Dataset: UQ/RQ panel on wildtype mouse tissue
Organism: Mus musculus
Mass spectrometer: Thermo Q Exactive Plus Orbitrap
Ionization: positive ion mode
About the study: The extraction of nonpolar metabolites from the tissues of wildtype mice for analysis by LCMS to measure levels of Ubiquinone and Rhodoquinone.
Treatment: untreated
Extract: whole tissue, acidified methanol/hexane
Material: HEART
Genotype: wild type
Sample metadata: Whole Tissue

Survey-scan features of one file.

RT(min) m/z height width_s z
9.72 657.697 1.6e4 2 -
9.72 608.782 1.6e4 1 -
9.72 675.681 1.6e4 1 -
9.72 833.613 1.5e4 2 -
9.72 625.393 1.5e4 5 -
9.72 605.776 1.4e4 2 -
9.72 707.689 1.4e4 1 -
9.72 619.311 1.2e4 3 -
9.72 716.681 1.1e4 1 -
9.72 714.684 1.1e4 1 -
9.72 732.426 2.7e4 3 -
9.72 789.668 2.3e4 1 -
9.72 606.785 1.7e4 2 -
9.72 663.714 1.7e4 1 -
9.72 603.781 1.6e4 2 -
9.72 693.715 1.4e4 1 -
9.72 861.617 1.4e4 2 -
9.72 654.786 1.4e4 2 -
9.72 744.678 1.2e4 1 -
9.72 614.720 1.2e4 1 -
9.72 690.721 2.1e4 2 -
9.72 624.746 2.0e4 2 -
9.72 679.693 2.0e4 2 -
9.72 725.681 1.6e4 1 -
9.72 604.778 1.5e4 2 -
9.72 802.605 1.2e4 2 -
9.72 666.673 1.1e4 1 -
9.73 760.451 1.8e4 4 1
9.73 630.784 1.7e4 2 -
9.73 705.707 1.3e4 1 -
9.73 653.781 1.2e4 1 -
9.73 815.715 2.8e4 1 -
9.73 678.700 1.6e4 1 -
9.73 605.784 1.4e4 1 -
9.73 706.704 1.4e4 3 -
9.73 629.781 1.2e4 1 -
9.73 672.757 1.1e4 1 -
9.73 602.776 1.3e4 2 -
9.73 912.595 1.2e4 3 -
9.74 863.505 1.5e4 2 -
9.74 733.416 1.3e4 5 -
9.74 889.512 1.3e4 1 -
9.74 869.467 1.2e4 6 -
9.74 731.418 1.5e4 6 -
9.74 832.481 1.3e4 1 -
9.74 618.795 1.1e4 2 -
9.74 612.711 1.1e4 1 -
9.74 848.477 2.5e4 4 -
9.74 732.416 1.8e4 2 -
9.74 782.432 1.6e4 4 1
9.74 858.687 1.2e4 3 -
9.75 809.589 2.2e4 5 -
9.75 851.481 1.8e4 2 -
9.75 895.475 1.3e4 1 1
9.75 850.466 2.2e4 3 -
9.75 845.456 1.8e4 3 -
9.75 730.568 1.6e4 10 1
9.75 821.446 1.6e4 3 -
9.75 920.496 1.5e4 1 -
9.75 871.476 1.2e4 5 1
9.75 879.497 1.1e4 1 -
9.75 771.583 2.2e4 6 -
9.75 774.540 2.2e4 3 -
9.75 849.476 1.9e4 2 -
9.75 929.584 1.6e4 3 -
9.75 954.791 1.4e4 5 -
9.75 962.558 1.4e4 4 -
9.75 847.473 2.4e4 5 -
9.75 846.466 2.2e4 5 -
9.75 821.595 2.0e4 4 -
9.75 833.474 1.4e4 2 -
9.76 702.536 2.7e4 9 -
9.76 893.470 2.4e4 2 -
9.76 950.566 1.5e4 5 -
9.76 754.568 2.8e4 8 1
9.76 813.678 2.1e4 2 -
9.76 937.534 1.5e4 2 -
9.76 817.700 1.2e4 13 -
9.76 757.446 1.1e4 5 -
9.76 652.537 2.8e4 7 -
9.76 832.592 2.0e4 3 -
9.76 759.441 1.6e4 5 -
9.76 704.535 1.5e4 2 -
9.76 921.503 1.3e4 1 -
9.76 749.527 2.1e4 8 -
9.76 928.778 2.1e4 5 -
9.76 785.586 2.0e4 3 -
9.76 653.553 1.9e4 2 -
9.76 831.576 1.8e4 8 -
9.76 676.502 1.7e4 7 -
9.76 905.597 1.2e4 1 -
9.77 748.522 2.3e4 10 -
9.77 701.510 2.3e4 7 -
9.77 927.514 1.9e4 5 -
9.77 848.627 1.8e4 9 -
9.77 928.583 2.7e4 4 -
9.77 832.605 1.7e4 1 -
9.77 876.503 1.1e4 2 -
9.77 846.631 1.9e4 11 -
9.77 732.562 1.3e4 3 -
9.77 850.484 1.2e4 6 -
9.77 816.567 1.2e4 2 -
9.77 926.516 2.2e4 4 -
9.77 841.576 1.9e4 12 -
9.77 738.509 1.6e4 5 -
9.77 726.519 1.5e4 5 -
9.78 724.520 1.2e4 5 -
9.78 906.622 1.4e4 1 -
9.78 815.553 2.2e4 24 -
9.78 813.699 2.2e4 4 -
9.78 631.562 1.9e4 5 -
9.78 845.467 1.5e4 2 -
9.78 775.551 1.1e4 5 -
9.79 746.571 2.2e4 9 -
9.79 919.497 1.3e4 10 -
9.79 633.580 1.1e4 5 -
9.79 601.521 2.5e4 15 -
9.79 871.702 1.9e4 3 -
9.79 870.469 1.1e4 4 -
9.79 901.513 1.1e4 2 -
9.79 892.473 1.2e4 6 -
9.79 757.449 1.2e4 10 -
9.80 816.549 1.7e4 2 -
9.80 630.543 1.9e4 9 -
9.80 874.494 1.1e4 6 -
9.81 866.456 1.6e4 7 -
9.81 885.545 1.5e4 8 -
9.81 704.538 1.3e4 14 -
9.81 864.580 1.2e4 6 -
9.81 868.466 1.1e4 5 -
9.81 884.465 1.1e4 7 -
9.81 839.564 1.9e4 4 -
9.81 826.678 1.2e4 3 -
9.81 693.526 1.2e4 3 -
9.81 803.452 1.1e4 6 -
9.82 655.566 1.3e4 11 -
9.82 845.476 1.2e4 6 -
9.82 845.696 1.9e4 4 -
9.82 626.522 1.4e4 7 -
9.82 890.465 1.3e4 3 -
9.82 653.547 2.5e4 10 1
9.82 607.560 1.4e4 10 -
9.82 924.500 1.7e4 7 -
9.82 857.422 1.3e4 7 -
9.83 977.461 1.2e4 7 1
9.83 944.511 2.8e4 3 -
9.83 809.587 1.5e4 11 -
9.83 883.463 1.1e4 3 -
9.83 917.484 1.4e4 12 -
9.83 845.691 2.0e4 6 -
9.83 856.414 1.5e4 2 -
9.84 832.584 1.4e4 3 -
9.84 844.471 1.8e4 11 -
9.84 880.452 1.2e4 5 1
9.84 882.454 1.4e4 7 -
9.84 842.459 1.2e4 9 -
9.85 939.484 1.2e4 5 1
9.85 882.445 1.4e4 1 -
9.85 813.689 2.1e4 2 -
9.86 926.513 1.6e4 4 -
9.87 856.422 1.6e4 9 -
9.88 855.421 1.9e4 10 -
9.88 863.569 1.8e4 14 -
9.89 748.528 1.2e4 1 -
9.89 813.684 1.9e4 1 -
9.90 832.581 1.4e4 1 -
9.90 792.666 1.1e4 2 -
9.90 907.620 1.2e4 9 -
9.90 871.705 1.1e4 2 -
9.90 944.521 1.7e4 1 -
9.91 630.547 1.8e4 6 -
9.92 945.508 1.3e4 3 -
9.92 926.512 1.2e4 5 -
9.93 944.515 1.3e4 1 -
9.93 885.566 1.3e4 1 -
9.93 746.574 1.6e4 2 -
9.94 788.635 2.4e4 1 -
9.94 820.591 1.7e4 6 -
9.95 892.653 1.4e4 27 1
9.95 880.599 1.1e4 9 -
9.95 748.521 1.7e4 5 -
9.96 774.547 1.3e4 6 1
9.97 845.691 1.6e4 2 -
9.97 624.505 2.2e4 17 -
10.00 845.679 1.4e4 10 -
10.01 832.574 1.2e4 2 -
10.01 859.531 1.7e4 5 -
10.01 858.515 2.0e4 4 -
10.01 907.533 1.3e4 3 -
10.01 885.553 2.4e4 7 1
10.01 771.516 1.3e4 3 -
10.02 780.570 1.9e4 14 -
10.02 798.539 1.7e4 7 -
10.02 723.499 1.6e4 4 -
10.02 697.479 2.0e4 5 -
10.02 933.542 2.0e4 3 -
10.02 881.500 1.4e4 1 -
10.02 614.820 1.1e4 2 -
10.02 828.555 2.9e4 4 -
10.03 856.591 2.8e4 5 1
